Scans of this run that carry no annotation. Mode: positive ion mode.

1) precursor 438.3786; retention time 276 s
          peak_mz RelativeIntensity
===================================
         393.2660                 9
         341.9170                 6
         315.3230                 4
         271.1990                 6
         255.8740                 6
         245.0610                 8
         240.1370                 4
         239.8340                15
         239.1370               100
         234.7570                10
         177.0071                35
         133.0320                51
         112.9960                 9

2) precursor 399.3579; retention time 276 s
          peak_mz RelativeIntensity
===================================
         383.2941                33
         341.0600                 9
         339.8311                 6
         332.7560                10
         330.6650                 7
         327.0991                 6
         283.0560                 5
         271.1600               100
         195.0170                 7
         155.1430                 9
         133.1720                14
         129.8490                 6
         121.0930                 4
          89.0891                 6

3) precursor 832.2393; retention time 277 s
          peak_mz RelativeIntensity
===================================
         718.1090                10
         651.8090                26
         571.9180                 8
         524.6980                 9
         503.3381                35
         428.9290                 8
         424.9290                10
         373.2590                16
         363.1890                12
         358.8810                 8
         356.0830                 9
         355.0430               100
         343.7730                 9
         281.1820                13
         278.8160                13
         220.9200                11
         104.9550                19
          90.9920                 9

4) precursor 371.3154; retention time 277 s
          peak_mz RelativeIntensity
===================================
         354.9991                 7
         335.2070                 3
         310.8340                 4
         268.8670                 4
         259.1920                13
         235.1640                 4
         232.8150                 4
         147.0980                46
         146.0321                 3
         132.9780                 6
         129.0870               100
         111.1050                65
         101.0830                24
          91.1080                 5
          89.1150                 3
          83.0650                 3

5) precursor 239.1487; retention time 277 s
          peak_mz RelativeIntensity
===================================
         221.0771                26
         210.1170                10
         194.0560                17
         164.9990                10
         133.0130               100
         119.1550                12
         113.1011                16
         101.0010                10
          97.0361                 8
          88.9800                65
          58.9900                18

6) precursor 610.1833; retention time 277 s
          peak_mz RelativeIntensity
===================================
         535.6620                11
         453.4640                12
         418.9900                 4
         383.8430                25
         380.8110                 8
         355.0770               100
         337.6851                13
         330.9790                11
         284.9980                14
         218.9540                 8
         168.9530                 7
         106.0070                10

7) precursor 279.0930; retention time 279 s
          peak_mz RelativeIntensity
===================================
         251.0291               100
         223.0140                72
         218.9351                43
         211.1000                11
         200.9680                57
         195.0830                18
         172.1130                17
         166.9740                28
         163.1960                13
         148.9880                86
         104.9920                 8
          80.9631                 7

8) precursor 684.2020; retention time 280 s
          peak_mz RelativeIntensity
===================================
         554.7990                 8
         474.1831                 6
         430.2420                 6
         429.8990                23
         429.4701                12
         429.0821               100
         413.1410                 8
         359.1680                12
         355.2290                 7
         354.8800                49
         342.1220                12
         340.9350                53
         301.0680                15
         299.0820                 9
         294.9001                 8
         285.1090                 9
         284.7300                 8
         221.2600                28
         165.1530                10
          89.0160                23

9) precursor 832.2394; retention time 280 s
          peak_mz RelativeIntensity
===================================
         815.4630                12
         429.1610                29
         366.7560                 9
         359.1140                19
         355.0380               100
         344.9350                13
         314.8440                11
         298.9370                21
         289.0570                11
         280.9400                 6
         226.9221                25
         225.0730                11
         221.0760                13
         168.1510                 8
         104.9850                12

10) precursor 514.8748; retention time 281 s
          peak_mz RelativeIntensity
===================================
         496.7240                 9
         471.5430                 6
         446.9770                14
         350.9800                 4
         332.6610                 8
         320.8230                 4
         311.0800                15
         310.1820                 9
         303.0261                 5
         296.0750                 7
         267.1580                 4
         248.9661                 9
         242.8190               100
         227.0181                14
         181.8361                 4
         177.0160                 8
         175.0910                13
         111.0090                 4
         106.8480                25
         105.9840                 5

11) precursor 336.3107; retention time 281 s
          peak_mz RelativeIntensity
===================================
         336.3120                 5
         319.0970                 7
         280.7960                 7
         276.9700                 5
         250.2311                10
         151.0890               100
         112.8680                 5
          89.0131                48

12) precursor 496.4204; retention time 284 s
          peak_mz RelativeIntensity
===================================
         480.0800                 4
         479.4190               100
         478.8381                 5
         468.1650                 3
         452.1440                 4
         450.7220                 8
         436.1480                 2
         428.8770                16
         422.2370                 2
         375.2480                 6
         363.1130                 3
         331.1290                 2
         328.1300                 2
         305.1480                 2
         297.3000                 2
         288.8771                 2
         283.1700                65
         265.0211                 3
         177.0871                 2

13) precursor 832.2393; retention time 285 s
          peak_mz RelativeIntensity
===================================
         832.2510                15
         815.5360                 6
         616.6600                 9
         458.8580                13
         428.9380                 8
         424.7940                 5
         424.1460                 5
         414.7820                13
         358.6740                 6
         356.8990                 5
         355.8470                 6
         355.1160               100
         299.2360                23
         288.8951                 9
         282.2730                 9
         280.9720                17
         254.8540                 5
         239.2080                 6
         232.9760                14
         227.0920                 4
         220.9150                 5
         184.0600                 4
         148.9560                 9
         121.0040                 4

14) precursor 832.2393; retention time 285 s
          peak_mz RelativeIntensity
===================================
         815.7500                 7
         815.3961                23
         814.8141                 5
         804.5910                 4
         787.7650                 4
         786.4680                 3
         785.7470                 6
         781.7620                 3
         771.3500                 6
         763.9530                 7
         727.2950                 3
         720.1430                 5
         705.3970                 3
         695.8500                 8
         660.0280                 4
         628.8790                 2
         591.4370                 2
         558.9050                 3
         516.6980                 4
         507.2421                 2
         503.1280                18
         488.9831                 9
         488.5750                 5
         443.2140                 4
         429.0911                11
         415.2050                 6
         414.8810                 3
         369.1170                 3
         355.0370               100
         341.1220                 3
         327.0280                11
         281.1420                28
         269.0760                 7
         266.9160                15
         265.0181                 5
         248.7290                 5

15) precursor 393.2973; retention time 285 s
          peak_mz RelativeIntensity
===================================
         377.7130                 8
         377.3700                22
         376.3960                 5
         335.6950                 2
         316.8880                 4
         309.0190                 5
         301.2141                 5
         285.0950                 3
         267.8470                 3
         263.8761                 8
         234.0640                 4
         195.0981               100
         190.8530                 4
         147.1210                 4
         133.0621                16
          89.0201                15
          86.8890                 4
          85.0871                 7
          70.9450                 3

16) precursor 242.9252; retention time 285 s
          peak_mz RelativeIntensity
===================================
         226.2320                29
         211.0770                36
         207.0680                34
         201.2140                31
         177.8851                41
         166.1180                20
         159.8170                29
         149.1380                32
         106.9500               100
         102.0361                22
          97.9390                21

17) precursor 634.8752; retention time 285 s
          peak_mz RelativeIntensity
===================================
         617.0830                 3
         583.8330                 4
         479.2390                 5
         430.7350                 7
         421.3340                 2
         402.7900                 4
         363.1300                10
         362.7360                18
         316.8600                 5
         305.0690                 3
         291.1570                 2
         253.0300                 3
         227.0080               100
         211.1960                 6
         158.8680                10
          90.8751                11

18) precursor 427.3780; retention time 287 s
          peak_mz RelativeIntensity
===================================
         427.3740               100
         409.1970                 4
         358.8220                 5
         329.1160                 9
         319.2281                10
         295.9410                 4
         269.1880                14
         244.9180                 5
         203.2150                 6
         172.1480                 5
         165.1691                 5
         128.8430                 7
         122.8450                 5
         110.9010                11
          90.8630                 4
          85.1160                 5
          70.9581                11

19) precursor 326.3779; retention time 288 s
          peak_mz RelativeIntensity
===================================
         326.3781               100
         285.9450                 3
         284.8920                11
         266.8500                 4
         237.9600                 2
         183.1330                 4
         180.0690                 2
         177.1250                 3
         141.0480                 4
         121.0420                 2
         108.1420                 3

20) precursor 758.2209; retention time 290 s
          peak_mz RelativeIntensity
===================================
         741.3651                 9
         740.9750                 3
         739.6740                 3
         735.2740                 5
         731.4640                 4
         725.0230                 4
         723.8740                 4
         691.0330                 5
         690.6360                 7
         689.7120                25
         673.5800                 9
         643.5190                 4
         628.5080                 4
         622.8260                 5
         620.7350                 5
         605.2720                 4
         573.6270                 5
         529.3491                 4
         503.4220                 4
         503.0750                65
         498.8771                 9
         429.4640                11
         429.1070                29
         414.9341                17
         369.2380                 5
         362.7700                 3
         355.3550                 4
         355.0130                12
         341.0470                41
         327.0650                 4
         325.0320                 6
         296.1900                 3
         281.0800               100
         264.9800                11
         248.7990                 9
         221.0220                14

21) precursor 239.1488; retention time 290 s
          peak_mz RelativeIntensity
===================================
         221.2321                 7
         195.1120                17
         193.9210                 7
         181.0420                15
         164.8610                 6
         138.0250                 4
         133.0470                41
         119.0210                 5
          93.1260                 9
          90.9880                27
          89.0601               100
          88.0150                 4

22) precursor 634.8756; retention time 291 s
          peak_mz RelativeIntensity
===================================
         584.1810                15
         520.9410                 6
         498.7930                 6
         470.8090                 4
         430.9651                13
         424.2480                16
         363.1820                 5
         362.7801                16
         316.9130                 7
         299.1700                 8
         287.0710                10
         250.0460                 6
         226.9571               100
         158.9940                22

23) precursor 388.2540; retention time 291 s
          peak_mz RelativeIntensity
===================================
         371.3080                54
         328.7920                 4
         321.0160                 5
         304.7420                 3
         265.2110                 3
         259.2190                 7
         254.8361                 5
         240.2850                 4
         238.8900                 6
         217.0900                 6
         172.0590                 4
         151.0950                 8
         146.9530                34
         132.9060                15
         129.0450               100
         115.0280                 4
         111.1130                42
          89.0440                27
          70.9881                 5

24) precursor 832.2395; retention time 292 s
          peak_mz RelativeIntensity
===================================
         816.1960                 4
         815.8870                 3
         815.5861                 4
         815.2280                 8
         797.7060                 5
         786.5420                 2
         784.8370                 5
         763.6851                10
         718.6090                 4
         703.7540                 3
         696.6330                 2
         696.0450                 2
         695.7140                 5
         686.9330                 4
         683.7240                 2
         627.2800                 2
         560.8790                 3
         518.9691                 3
         503.3070                 3
         491.9480                 4
         488.9230                 4
         484.5290                 3
         441.3440                 2
         429.0490                 5
         400.8851                 3
         355.0600               100
         340.9650                 3
         326.9241                 7
         281.2360                10
         280.9200                15
         266.9880                10
         251.1630                 5

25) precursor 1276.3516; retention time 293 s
          peak_mz RelativeIntensity
===================================
         547.5321                30
         537.9551                33
         441.1915                35
         387.2349                35
         278.7479                29
         230.2425                29
         228.2847                28
         182.0457                26
         147.1167               100
         147.1096                47
         147.1043                87
         147.0970                50
         136.0326                21
         131.0076                20

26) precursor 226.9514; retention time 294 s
          peak_mz RelativeIntensity
===================================
         158.9150                19
         132.8471                 2
         126.0040                 6
          90.9451               100
          84.9000                21

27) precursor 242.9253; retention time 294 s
          peak_mz RelativeIntensity
===================================
         208.2220                30
         207.2280                28
         200.8860                21
         197.8870                29
         189.0840                36
         182.9060                81
         181.9150                19
         178.0360                31
         174.8971                32
         147.0620                26
         142.8590                26
         141.8940                83
         141.0280                16
         114.1030                56
         106.9330               100
          95.0560                19

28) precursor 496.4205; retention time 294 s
          peak_mz RelativeIntensity
===================================
         479.4110                25
         479.0280                16
         436.3480                 4
         421.9720                 7
         416.7390                 5
         375.3700                11
         357.7730                 9
         333.0010                 9
         301.2921                 6
         292.9950                16
         283.1551               100
         245.9140                 6
         228.0020                 6
         225.0830                 5
         194.8510                 5
         177.1710                 8
         132.8970                16
         113.1520                 5
         104.9570                11
          89.0760                14

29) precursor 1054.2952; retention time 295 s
          peak_mz RelativeIntensity
===================================
         586.3159                50
         496.5707                52
         453.1917                55
         356.0720                58
         355.0688                86
         316.9881                57
         237.0112                47
         225.0427                60
         197.8328                40
         197.2169                45
         193.7935                46
         158.9487                46
         147.1166               100
         147.1109                82
         147.1038                84
         147.0982                64
         144.9935                44
         114.8844                29
         108.8807                28

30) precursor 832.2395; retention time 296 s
          peak_mz RelativeIntensity
===================================
         489.5960                 5
         429.1391                21
         424.7330                 9
         414.8521                28
         412.8580                13
         359.2261                 8
         355.0270               100
         344.8251                12
         327.2600                 8
         315.0510                12
         285.0700                19
         283.1370                 8
         280.9830                22
         279.2620                 6
         224.8461                15
         210.9620                17
          88.8640                 9

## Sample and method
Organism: Komagataella phaffii
Acquired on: Orbitrap ID-X
Study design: Lipidomics of the yeast Komagataella phaffii by reverse-phase LC-MS/MS and MSn on an Orbitrap ID-X. The data set serves lipid annotation using MS3 fragmentation; no experimental groups are compared.
Sample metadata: material: yeast cells; method: reverse phase, positive mode, MSn (MS3) on Orbitrap ID-X
Project: Komagataella phaffii lipids RP IDX
